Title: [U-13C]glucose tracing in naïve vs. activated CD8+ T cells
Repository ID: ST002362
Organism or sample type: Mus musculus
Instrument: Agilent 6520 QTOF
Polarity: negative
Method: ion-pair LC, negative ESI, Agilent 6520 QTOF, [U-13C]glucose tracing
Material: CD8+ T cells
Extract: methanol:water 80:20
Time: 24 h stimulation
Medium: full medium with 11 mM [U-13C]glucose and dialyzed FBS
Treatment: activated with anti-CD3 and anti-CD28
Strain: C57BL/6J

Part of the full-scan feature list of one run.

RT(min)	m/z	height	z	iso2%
1.62	399.018	1.9e3	-	-
1.62	429.017	1.7e3	-	-
1.62	409.008	1.7e3	-	-
1.62	431.013	1.7e3	-	-
1.62	441.010	1.7e3	-	-
1.62	465.020	1.6e3	-	-
1.62	531.018	1.4e3	-	-
1.62	497.024	1.3e3	-	-
1.62	509.021	1.2e3	-	-
1.62	525.020	1.2e3	-	-
1.62	487.017	2.3e3	-	-
1.62	419.018	2.2e3	-	-
1.62	401.017	2.1e3	-	-
1.62	389.008	1.9e3	-	-
1.62	333.010	1.9e3	-	-
1.62	433.018	1.8e3	-	-
1.62	499.023	1.5e3	-	-
1.62	283.006	1.3e3	-	-
1.62	493.021	1.3e3	-	-
1.62	545.023	1.3e3	-	-
1.62	511.024	1.3e3	-	-
1.63	373.010	3.5e3	-	-
1.63	393.007	2.7e3	1	-
1.63	375.008	2.7e3	-	-
1.63	439.016	2.3e3	-	-
1.63	268.998	2.3e3	-	-
1.63	421.017	1.9e3	1	-
1.63	241.005	1.8e3	-	-
1.63	335.010	1.8e3	-	-
1.63	407.010	1.8e3	-	-
1.63	117.019	1.7e3	-	-
1.63	501.024	1.7e3	-	-
1.63	491.016	1.6e3	-	-
1.63	537.019	1.5e3	-	-
1.63	443.013	1.5e3	-	-
1.63	303.011	1.3e3	-	-
1.63	267.001	1.3e3	-	-
1.63	255.017	1.2e3	-	-
1.63	555.018	1.2e3	-	-
1.63	361.003	3.3e3	-	-
1.63	248.970	2.7e3	-	-
1.63	264.997	2.6e3	-	-
1.63	437.018	2.6e3	-	-
1.63	218.994	1.8e3	-	-
1.63	395.013	1.7e3	-	-
1.63	481.017	1.7e3	-	-
1.63	253.001	1.3e3	-	-
1.64	355.015	3.5e3	-	-
1.64	343.006	3.2e3	-	-
1.64	251.003	1.6e3	-	-
1.64	397.012	1.5e3	-	-
1.64	379.002	2.6e3	1	-
1.64	265.002	2.2e3	-	-
1.64	241.008	2.2e3	-	-
1.64	417.016	2.1e3	-	-
1.64	278.993	2.1e3	-	-
1.64	499.018	1.4e3	-	-
1.64	228.999	1.2e3	-	-
1.64	301.007	2.3e3	-	-
1.64	263.000	1.8e3	-	-
1.65	367.013	1.8e3	-	-
1.65	505.023	1.7e3	-	-
1.65	231.000	1.7e3	-	-
1.65	295.007	1.6e3	-	-
1.65	329.005	1.5e3	-	-
1.65	315.008	1.5e3	-	-
1.65	409.275	1.2e3	-	-
1.65	221.005	1.2e3	-	-
1.65	405.015	2.6e3	1	-
1.65	363.010	1.7e3	-	-
1.65	495.023	1.3e3	-	-
1.65	427.021	1.3e3	-	-
1.65	531.025	1.3e3	-	-
1.65	527.022	1.2e3	-	-
1.66	223.025	3.8e3	1	-
1.66	421.161	2.9e3	-	-
1.66	339.008	2.5e3	-	-
1.66	385.013	2.0e3	-	-
1.66	547.026	1.3e3	-	-
1.66	507.022	1.2e3	-	-
1.66	511.029	1.2e3	-	-
1.66	267.004	1.2e3	-	-
1.66	273.017	3.3e3	-	-
1.66	271.139	2.3e3	-	-
1.66	213.000	2.1e3	-	-
1.66	289.008	2.1e3	-	-
1.66	225.004	1.8e3	-	-
1.66	287.008	1.7e3	-	-
1.66	271.230	1.6e3	-	-
1.66	431.190	1.6e3	-	-
1.66	193.087	1.6e3	-	-
1.66	218.999	1.5e3	-	-
1.66	303.011	1.5e3	-	-
1.66	365.014	1.5e3	-	-
1.66	503.020	1.3e3	-	-
1.66	319.008	2.2e3	-	-
1.66	180.992	1.9e3	-	-
1.66	195.812	1.5e3	-	-
1.66	207.006	1.5e3	-	-
1.66	271.226	1.3e3	-	-
1.66	261.004	1.3e3	-	-
1.67	194.995	2.7e3	-	-
1.67	130.992	1.9e3	-	-
1.67	191.012	1.7e3	-	-
1.67	269.000	2.5e3	-	-
1.67	197.809	1.6e3	-	-
1.67	251.008	1.6e3	-	-
1.67	429.010	1.5e3	-	-
1.67	365.016	1.4e3	-	-
1.67	239.003	1.3e3	-	-
1.67	461.015	1.3e3	-	-
1.67	521.016	1.2e3	-	-
1.67	271.012	1.2e3	-	-
1.68	162.998	2.8e3	-	-
1.68	351.010	2.2e3	-	-
1.68	285.003	1.4e3	-	-
1.68	278.996	1.6e3	-	-
1.68	231.004	1.4e3	-	-
1.68	252.998	1.2e3	-	-
1.69	236.993	1.6e3	-	-
1.69	299.009	1.4e3	-	-
1.69	149.995	3.4e3	-	-
1.69	293.180	1.6e3	-	-
1.69	395.005	1.3e3	-	-
1.70	491.011	1.2e3	-	-
1.70	511.021	1.2e3	-	-
1.70	337.013	2.3e3	-	-
1.70	265.000	2.1e3	-	-
1.70	439.014	1.8e3	1	-
1.71	505.016	1.6e3	1	-
1.71	247.001	1.6e3	-	-
1.71	397.008	1.4e3	-	-
1.71	503.013	1.3e3	-	-
1.71	269.003	2.2e3	-	-
1.71	180.989	1.7e3	-	-
1.71	481.014	1.4e3	-	-
1.71	303.007	1.3e3	-	-
1.71	361.004	2.6e3	-	-
1.71	413.010	1.6e3	-	-
1.72	471.017	1.6e3	-	-
1.72	311.004	1.4e3	-	-
1.72	349.005	1.2e3	-	-
1.73	305.016	2.3e3	-	-
1.73	549.028	1.2e3	-	-
1.73	401.013	1.8e3	-	-
1.73	431.018	1.7e3	-	-
1.73	481.021	1.6e3	-	-
1.73	485.018	1.6e3	-	-
1.73	317.004	1.6e3	-	-
1.73	213.006	1.4e3	-	-
1.73	479.024	1.4e3	-	-
1.73	507.025	1.2e3	-	-
1.73	561.029	1.2e3	-	-
1.73	103.022	4.4e3	-	-
1.73	159.008	3.5e3	-	-
1.73	163.000	2.7e3	-	-
1.73	194.998	2.2e3	-	-
1.73	419.022	2.1e3	1	-
1.73	256.999	1.9e3	-	-
1.73	401.019	1.9e3	-	-
1.73	433.024	1.9e3	-	-
1.73	345.009	1.7e3	-	-
1.73	130.994	1.7e3	-	-
1.73	363.012	1.6e3	-	-
1.73	171.066	1.5e3	-	-
1.73	429.023	1.5e3	-	-
1.73	533.022	1.3e3	-	-
1.73	457.022	1.3e3	-	-
1.73	581.012	1.3e3	-	-
1.73	443.017	1.2e3	-	-
1.74	225.013	4.3e3	-	-
1.74	214.994	2.5e3	-	-
1.74	207.005	2.3e3	-	-
1.74	325.005	2.2e3	-	-
1.74	473.013	1.9e3	-	-
1.74	237.007	1.8e3	-	-
1.74	293.006	1.8e3	-	-
1.74	317.012	1.7e3	-	-
1.74	447.029	1.5e3	-	-
1.74	523.022	1.4e3	-	-
1.74	216.995	1.3e3	-	-
1.74	477.024	1.3e3	-	-
1.74	513.029	1.3e3	-	-
1.74	233.011	1.3e3	-	-
1.74	503.022	1.3e3	-	-
1.74	445.025	1.2e3	-	-
1.74	547.030	1.2e3	-	-
1.74	497.030	1.2e3	-	-
1.74	301.010	2.5e3	-	-
1.74	175.000	1.9e3	-	-
1.74	192.995	1.9e3	-	-
1.74	415.019	1.8e3	-	-
1.74	275.002	1.7e3	-	-
1.74	313.009	1.6e3	-	-
1.74	285.011	1.6e3	-	-
1.74	315.015	1.6e3	-	-
1.74	270.037	1.5e3	-	-
1.74	399.021	1.5e3	-	-
1.74	499.024	1.4e3	-	-
1.74	509.023	1.2e3	-	-
